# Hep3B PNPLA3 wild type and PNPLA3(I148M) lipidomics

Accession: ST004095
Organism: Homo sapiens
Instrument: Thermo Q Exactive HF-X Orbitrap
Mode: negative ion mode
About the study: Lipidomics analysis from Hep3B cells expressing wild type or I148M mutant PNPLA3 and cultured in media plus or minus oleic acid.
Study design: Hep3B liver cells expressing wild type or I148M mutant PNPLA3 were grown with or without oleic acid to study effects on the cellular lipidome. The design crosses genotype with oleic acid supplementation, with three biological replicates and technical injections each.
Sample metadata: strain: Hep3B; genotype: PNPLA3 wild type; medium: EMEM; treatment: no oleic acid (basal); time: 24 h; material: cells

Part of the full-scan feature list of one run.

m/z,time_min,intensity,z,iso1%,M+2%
828.5630,10.28,2.0e6,1,47,10
804.4796,10.28,1.3e6,1,48,-
736.5711,10.30,3.9e5,1,52,-
847.5497,10.31,9.6e5,1,53,-
812.5455,10.33,1.3e6,1,47,15
674.4766,10.33,3.4e5,1,38,-
800.5450,10.34,4.6e6,1,50,15
771.5190,10.34,5.9e5,1,56,-
859.5344,10.35,4.9e6,1,53,14
762.5073,10.37,4.1e7,1,47,12
747.5186,10.37,1.1e7,1,47,12
725.6418,10.37,9.4e5,-,-,-
729.6155,10.39,8.3e6,1,52,13
830.4947,10.39,1.0e6,1,53,23
821.5177,10.39,6.0e5,-,-,-
746.6098,10.40,1.7e6,1,43,10
844.5956,10.40,3.5e5,1,40,-
883.5343,10.43,6.6e6,1,56,-
709.6467,10.43,2.2e6,1,48,12
622.4663,10.43,1.3e6,1,39,8
554.4787,10.43,1.1e6,1,42,9
820.5137,10.43,9.3e5,-,-,-
719.5864,10.43,5.7e5,-,-,-
726.6441,10.43,5.1e5,-,-,-
797.6027,10.44,9.1e6,1,50,15
724.4927,10.44,1.4e6,1,40,14
700.4924,10.44,7.6e5,-,-,-
909.5508,10.44,3.7e5,1,65,22
712.4925,10.47,1.8e6,1,41,10
906.6162,10.47,5.2e5,1,51,17
843.5926,10.47,5.2e5,-,-,-
815.6038,10.47,4.2e5,-,-,-
773.5340,10.49,2.1e7,1,51,-
753.5423,10.49,1.1e6,1,43,11
838.5607,10.49,1.1e6,1,52,17
841.5222,10.49,5.2e5,-,-,-
248.9601,10.50,2.5e6,1,5,-
383.3529,10.50,4.4e5,1,24,-
777.6338,10.53,2.2e6,1,51,13
775.5380,10.55,3.0e6,-,-,-
788.5459,10.55,2.2e6,1,50,-
763.5362,10.55,3.6e5,-,-,-
784.5135,10.58,7.0e6,1,48,13
871.5343,10.58,4.5e6,1,47,15
750.5065,10.58,4.3e6,1,44,12
746.4982,10.58,1.1e6,-,-,-
794.6319,10.58,5.5e5,-,-,-
897.5497,10.59,1.1e6,1,53,15
747.6281,10.61,3.7e5,-,-,-
808.5125,10.62,3.6e6,1,51,-
747.5663,10.64,7.0e7,1,45,11
797.6027,10.64,5.7e6,1,49,13
687.5435,10.64,4.1e6,1,42,10
815.5545,10.64,2.1e6,1,44,11
1450.1333,10.64,1.1e6,1,79,36
740.5471,10.65,1.5e7,1,42,11
648.4821,10.67,2.3e6,1,38,9
739.5416,10.67,9.2e5,-,-,-
814.5598,10.67,8.4e5,-,-,-
580.4945,10.68,2.9e6,1,42,9
810.5268,10.68,1.2e6,1,41,-
293.1758,10.68,3.6e5,-,-,-
918.5482,10.73,8.3e5,1,42,18
850.5605,10.74,2.5e7,1,53,17
777.6336,10.74,1.1e6,1,46,12
729.6155,10.77,5.6e6,1,52,15
771.5180,10.77,4.2e5,1,60,-
782.6379,10.79,5.1e6,1,43,12
773.5339,10.79,5.0e6,-,-,-
745.6104,10.79,2.3e6,-,-,-
733.5030,10.79,1.5e6,1,43,13
659.5133,10.79,1.1e6,1,50,10
709.6467,10.79,1.1e6,1,46,14
795.5182,10.79,5.7e5,-,-,-
747.6100,10.79,4.4e5,-,-,-
1556.0866,10.79,4.3e5,1,111,-
738.5084,10.80,1.3e6,-,-,-
796.5152,10.80,9.0e5,-,-,-
759.5187,10.80,5.9e5,1,52,-
747.5199,10.80,5.7e5,1,40,-
365.3423,10.80,3.9e5,-,-,-
475.3597,10.80,3.4e5,-,-,-
799.5496,10.82,5.4e6,-,-,-
248.9601,10.82,4.6e6,1,5,-
726.5083,10.82,1.4e6,1,39,13
761.5318,10.82,6.1e5,-,-,-
563.2277,10.82,3.8e5,1,36,55
1456.0583,10.83,6.0e5,1,85,35
797.5311,10.83,4.2e5,1,54,-
561.2274,10.83,3.6e5,-,-,-
505.3503,10.83,3.5e5,-,-,-
744.5637,10.84,7.2e6,1,48,11
876.5760,10.84,3.1e6,1,55,17
885.5497,10.84,1.3e6,1,46,20
698.5576,10.84,7.8e5,1,53,-
719.5864,10.84,4.6e5,1,34,27
690.5076,10.86,1.3e6,1,35,13
818.5172,10.86,1.0e6,1,52,19
762.5907,10.86,7.1e5,1,46,-
750.5295,10.87,4.2e7,1,44,12
812.5505,10.87,2.2e6,1,54,-
830.4955,10.87,1.5e6,1,50,17
1468.0371,10.87,1.3e6,1,87,41
859.5344,10.90,1.3e6,1,48,18
1526.0204,10.90,8.2e5,1,85,53
762.5081,10.92,8.4e7,1,48,13
1494.0531,10.93,1.7e6,1,95,44
838.5597,10.93,8.5e5,1,42,-
773.5814,10.95,3.0e6,1,42,13
1482.0737,10.95,8.6e5,1,96,40
776.4779,10.96,6.8e5,-,-,-
770.2795,10.98,5.9e5,-,-,-
782.8866,10.98,5.5e5,-,-,-
906.5027,10.98,4.4e5,1,48,-
776.5450,10.99,1.7e8,1,45,12
716.5232,10.99,4.6e6,1,40,11
844.5321,10.99,2.6e6,1,47,17
662.4775,10.99,6.9e5,1,48,-
788.5234,11.01,3.4e7,1,52,14
1508.0900,11.01,3.7e6,1,96,40
1520.0691,11.01,1.1e6,1,96,55
856.5118,11.02,5.4e5,1,41,-
720.4988,11.02,5.2e5,-,-,-
776.4609,11.04,9.6e5,-,-,-
761.5324,11.04,3.5e5,-,-,-
909.5486,11.05,9.0e6,1,55,18
1534.1037,11.06,8.0e5,1,101,48
1558.1051,11.09,2.8e6,1,105,54
826.1333,11.09,4.1e5,3,196,-
826.5606,11.11,1.1e8,1,51,15
894.5474,11.11,1.7e6,1,46,-
1608.1194,11.11,1.3e6,1,97,61
827.4715,11.11,4.2e5,-,-,-
746.5138,11.12,3.9e5,-,-,-
1584.1219,11.14,7.8e5,1,101,49
688.4922,11.18,2.1e7,1,42,10
1420.0385,11.18,4.9e5,1,65,36
861.5496,11.20,3.8e6,1,48,15
873.5489,11.20,4.0e5,-,-,-
860.5457,11.20,4.0e5,-,-,-
852.5759,11.21,1.6e7,1,53,15
787.5507,11.21,6.8e5,1,37,-
856.5113,11.24,4.6e5,1,63,-
1566.0720,11.24,4.2e5,1,90,64
834.5291,11.25,3.3e7,1,53,16
1470.0535,11.25,1.5e6,1,82,53
749.5811,11.27,2.0e6,1,44,13
840.5526,11.27,8.7e5,1,46,-
636.4821,11.27,4.8e5,1,38,-
714.5081,11.28,1.3e7,1,46,-
568.4942,11.28,1.4e6,1,39,-
1520.0694,11.28,7.6e5,1,88,-
1574.0412,11.28,5.5e5,1,107,80
738.5083,11.30,1.7e8,1,47,12
1478.0208,11.30,2.6e6,1,80,44
806.4958,11.30,2.1e6,1,46,-
738.1280,11.30,5.3e5,1,48,-
738.8658,11.30,5.0e5,1,55,-
1546.0845,11.30,4.8e5,1,108,-
214.4379,11.30,4.7e5,-,-,-
868.4656,11.30,3.9e5,-,-,-
1473.0651,11.30,3.4e5,-,-,-
732.6962,11.31,4.9e5,-,-,-
744.3902,11.31,4.4e5,-,-,-
1496.0682,11.33,1.9e6,1,82,51
1504.0381,11.33,1.4e6,1,87,45
760.5135,11.34,1.0e7,1,46,13
808.5025,11.34,3.5e5,-,-,-
721.5029,11.35,6.3e6,1,41,11
1625.0622,11.35,7.0e5,1,118,73
1561.1233,11.35,5.0e5,-,-,-
806.5725,11.35,3.8e5,-,-,-
821.5345,11.37,6.5e5,1,40,-
214.4342,11.37,5.7e5,-,-,-
1617.0930,11.38,3.7e5,1,105,81
885.5500,11.40,1.8e8,1,53,16
1643.1110,11.40,1.5e6,1,105,58
953.5368,11.40,1.5e6,1,61,20
1530.0529,11.40,1.2e6,1,87,50
1772.1057,11.40,1.1e6,1,127,68
764.9135,11.40,4.4e5,-,-,-
221.3870,11.40,3.8e5,-,-,-
887.0388,11.40,3.6e5,-,-,-
764.5236,11.41,1.1e8,1,47,12
802.5605,11.41,6.4e7,1,48,13
1651.0796,11.41,2.4e6,1,89,59
231.9312,11.41,2.3e6,-,-,-
1522.0835,11.41,1.5e6,1,86,44
832.5108,11.41,1.5e6,1,63,-
1634.0719,11.41,6.5e5,1,84,34
885.0495,11.41,5.5e5,-,-,-
893.2782,11.41,3.4e5,-,-,-
747.5186,11.43,2.6e7,1,47,12
1548.0935,11.43,3.4e5,1,97,-
848.5441,11.44,4.9e5,-,-,-
911.5655,11.47,5.3e6,1,53,16
870.5480,11.47,9.6e5,1,57,24
790.5382,11.50,5.3e6,1,50,18
714.5082,11.55,3.4e7,1,44,11
782.4955,11.55,8.3e5,1,51,-
1472.0686,11.55,3.6e5,1,102,43
761.5780,11.56,9.7e5,1,42,-
814.5596,11.56,5.6e5,1,58,-
861.5498,11.57,1.9e6,1,50,15
773.5343,11.59,2.5e6,1,47,-
878.5158,11.60,3.7e5,1,58,-
810.5294,11.62,4.4e7,1,49,14
832.5101,11.63,1.2e6,1,45,-
740.5241,11.65,2.9e7,1,45,13
808.5111,11.66,8.0e5,1,48,-
746.5135,11.67,2.1e6,-,-,-
864.5772,11.67,3.4e5,-,-,-
726.5082,11.69,6.4e5,1,49,14
858.5256,11.69,4.2e5,1,38,-
836.5445,11.71,1.4e7,1,50,14
840.5773,11.71,5.4e5,1,59,-
797.5381,11.73,2.9e6,1,51,17
764.5478,11.75,7.2e6,1,45,12
873.5498,11.76,1.1e6,1,56,-
772.5291,11.76,7.3e5,-,-,-
797.6045,11.78,3.9e7,1,47,13
752.5237,11.78,1.9e6,1,41,11
865.5915,11.78,1.2e6,1,55,-
737.5835,11.78,8.7e5,1,53,12
824.5455,11.78,7.8e5,1,44,-
796.5985,11.79,2.6e6,-,-,-
786.5296,11.82,5.1e6,1,47,14
878.5917,11.82,1.1e6,1,54,20
828.5763,11.84,2.9e7,1,50,15
896.5634,11.84,7.7e5,1,50,16
1096.6991,11.86,4.5e5,1,78,23
790.5616,11.88,2.5e7,1,46,13
852.5761,11.88,8.2e6,1,55,-
831.5857,11.88,8.9e5,1,17,-
858.5499,11.88,7.4e5,1,44,16
582.5101,11.88,3.4e5,1,31,-
709.5522,11.91,3.5e6,1,43,11
854.5907,11.92,5.6e6,1,49,15
775.5498,11.95,3.2e6,-,-,-
801.5657,11.95,1.0e6,-,-,-
808.5114,11.95,4.4e5,1,45,-
849.5498,11.95,4.1e5,-,-,-
740.5241,11.97,1.3e7,1,47,11
816.5766,11.97,4.2e6,1,49,15
773.5343,11.97,1.4e6,1,55,-
702.5082,11.99,4.2e6,1,43,11
764.5238,12.01,4.8e7,1,49,26
887.5656,12.01,1.3e7,1,53,14
832.5108,12.01,1.4e6,1,48,-
955.5532,12.01,3.6e5,1,55,-
911.5657,12.02,1.5e6,1,60,25
728.5240,12.10,4.5e6,1,45,15
840.5762,12.10,1.4e6,1,54,-
722.5135,12.11,1.5e6,1,43,12
861.5503,12.14,3.9e5,-,-,-
582.5103,12.15,2.2e7,1,41,8
650.4978,12.15,1.2e7,1,40,10
778.5388,12.15,2.6e6,1,47,13
536.5045,12.15,1.6e6,1,44,8
572.4814,12.15,1.0e6,1,45,33
752.5239,12.17,1.5e7,1,47,12
599.5004,12.17,7.1e5,1,40,10
748.5292,12.18,2.2e6,1,51,-
820.5112,12.18,5.3e5,1,54,18
735.5192,12.18,3.8e5,1,39,-
862.5577,12.20,3.5e5,1,66,-
899.5659,12.23,9.5e5,1,54,-
793.6290,12.23,7.5e5,1,48,-
812.5452,12.24,1.6e7,1,49,13
774.5292,12.24,1.2e6,1,43,-
836.5444,12.26,2.3e6,1,53,23
813.5969,12.26,1.8e6,1,47,15
248.9602,12.34,2.9e6,1,6,1
842.5931,12.34,7.9e5,-,-,-
761.5367,12.34,5.5e5,-,-,-
799.5498,12.36,6.0e5,1,69,-
728.5241,12.40,1.6e6,1,44,-
838.5972,12.42,3.7e5,1,57,-
766.5398,12.45,4.5e6,1,49,13
676.5134,12.45,1.2e6,1,47,9
843.5931,12.45,7.3e5,1,39,-
904.6070,12.45,6.3e5,1,58,-
775.5977,12.46,1.0e7,1,47,13
913.5810,12.46,3.2e6,1,52,17
608.5259,12.46,1.6e6,1,43,11
715.5744,12.46,6.2e5,1,34,-
878.5916,12.48,6.1e6,1,53,-
740.5240,12.48,4.5e6,1,48,12
914.5353,12.48,3.4e5,1,46,-
880.6062,12.51,4.2e6,1,47,14
846.5481,12.51,2.9e6,1,48,14
778.5607,12.52,1.2e8,1,47,13
1512.1206,12.52,1.9e6,1,93,46
779.4795,12.52,4.0e5,-,-,-
887.5653,12.54,7.2e6,1,53,16
718.5393,12.54,3.5e6,1,40,7
784.9281,12.54,3.9e5,-,-,-
772.2708,12.54,3.8e5,-,-,-
908.5193,12.54,3.8e5,1,58,-
778.1437,12.54,3.5e5,3,221,-
1538.1363,12.55,3.7e6,1,90,44
906.6225,12.55,5.6e5,1,71,-
816.5517,12.57,1.5e6,1,50,-
1524.1028,12.59,4.0e5,1,88,75
790.5395,12.62,3.6e7,1,51,16
1550.1162,12.62,1.6e6,1,83,50
214.4324,12.62,4.5e5,-,-,-
804.5762,12.64,2.3e8,1,47,13
1564.1518,12.64,6.4e6,1,100,48
745.5569,12.64,2.3e6,-,-,-
772.5966,12.64,6.8e5,1,50,-
934.5356,12.64,6.4e5,1,58,-
794.5488,12.64,6.2e5,1,47,37
811.2658,12.65,5.7e5,-,-,-
1632.1388,12.65,5.0e5,1,90,-
858.5277,12.65,4.9e5,1,52,-
201.1434,12.65,4.4e5,-,-,-
201.1494,12.65,4.0e5,-,-,-
805.9947,12.65,3.9e5,-,-,-
872.5631,12.67,4.5e6,1,48,15
804.5055,12.67,9.8e5,-,-,-
797.9692,12.67,6.3e5,-,-,-
690.5076,12.68,2.3e6,1,40,12
1590.1669,12.68,1.2e6,1,97,55
937.6112,12.70,1.3e6,1,50,-
746.5597,12.70,6.2e5,-,-,-
838.5598,12.71,2.7e6,1,53,19
830.5918,12.72,3.0e7,-,-,-
831.5951,12.77,1.6e7,1,28,6
863.5656,12.77,4.4e6,1,54,-
818.5709,12.77,1.0e6,1,53,18
748.5288,12.78,7.4e5,-,-,-
770.5717,12.78,5.7e5,-,-,-
899.5818,12.78,4.3e5,-,-,-
584.5265,12.78,3.8e5,1,38,-
1476.0991,12.80,1.5e6,1,88,39
716.5239,12.81,6.0e7,1,44,11
784.5118,12.81,1.5e6,1,44,-
801.6136,12.81,1.3e6,1,53,19
1502.1155,12.81,9.8e5,1,101,51
1434.0543,12.81,3.5e5,1,83,49
1029.8727,12.83,9.6e5,1,29,-
898.5802,12.83,8.1e5,-,-,-
754.5407,12.83,5.2e5,1,58,-
1460.0695,12.83,3.5e5,1,83,38
1095.8523,12.84,1.0e6,1,74,-
860.5908,12.84,3.3e5,1,67,-
742.5397,12.89,4.0e7,1,46,14
901.5808,12.89,1.1e6,1,57,20
810.5276,12.90,1.3e6,1,49,-
865.5789,12.90,7.6e5,1,43,-
862.5604,12.91,4.0e5,-,-,-
854.5916,12.93,1.7e7,1,52,16
248.9601,12.93,6.5e5,-,-,-
922.5793,12.93,6.4e5,1,54,20
581.5264,12.94,7.1e5,1,47,15
1510.0848,12.94,5.3e5,1,87,50
1552.1317,12.96,4.9e5,1,112,53
1484.0688,12.96,3.8e5,1,90,61
1027.8654,12.97,5.0e6,1,69,23
1526.1157,12.97,1.3e6,1,88,53
1576.1290,12.97,5.9e5,1,115,51
766.3630,13.00,3.4e5,3,159,-
749.5340,13.02,3.1e6,1,49,13
880.5258,13.02,5.2e5,1,75,-
766.5394,13.03,3.0e8,1,48,13
1534.0841,13.03,9.2e6,1,90,48
834.5269,13.03,6.3e6,1,47,14
889.5822,13.03,1.2e6,1,50,23
772.7600,13.03,1.1e6,-,-,-
766.1557,13.03,1.1e6,1,49,-
760.3935,13.03,1.1e6,-,-,-
1556.0714,13.03,9.0e5,1,110,63
1007.8979,13.05,1.2e6,1,60,27
788.5446,13.06,8.1e6,1,48,13
775.5510,13.06,3.9e6,1,53,-
725.6412,13.06,1.1e6,1,48,14
896.4965,13.06,9.2e5,1,55,30
730.6187,13.06,7.0e5,1,31,-
596.5254,13.06,6.5e5,1,45,-
761.3846,13.06,5.3e5,-,-,-
773.7758,13.06,5.0e5,-,-,-
913.5817,13.06,4.7e5,-,-,-
745.6100,13.07,1.8e6,1,50,-
902.5151,13.07,4.7e5,1,64,-
1560.0989,13.07,4.7e5,1,86,49
584.5253,13.09,5.7e5,1,49,-
826.5607,13.10,4.5e5,1,57,-
792.5532,13.12,1.5e7,1,49,14
777.5539,13.12,6.8e5,-,-,-
860.5416,13.13,5.4e5,1,48,-
777.6115,13.16,3.6e5,1,35,-
899.5831,13.20,4.0e5,1,32,-
814.5599,13.22,4.8e5,1,51,-
863.5661,13.25,4.6e5,-,-,-
742.5399,13.26,3.6e7,1,45,12
878.5138,13.26,3.9e5,1,51,-
810.5273,13.28,1.9e6,1,49,-
1480.8888,13.29,4.2e5,1,90,46
898.5794,13.31,7.6e5,-,-,-
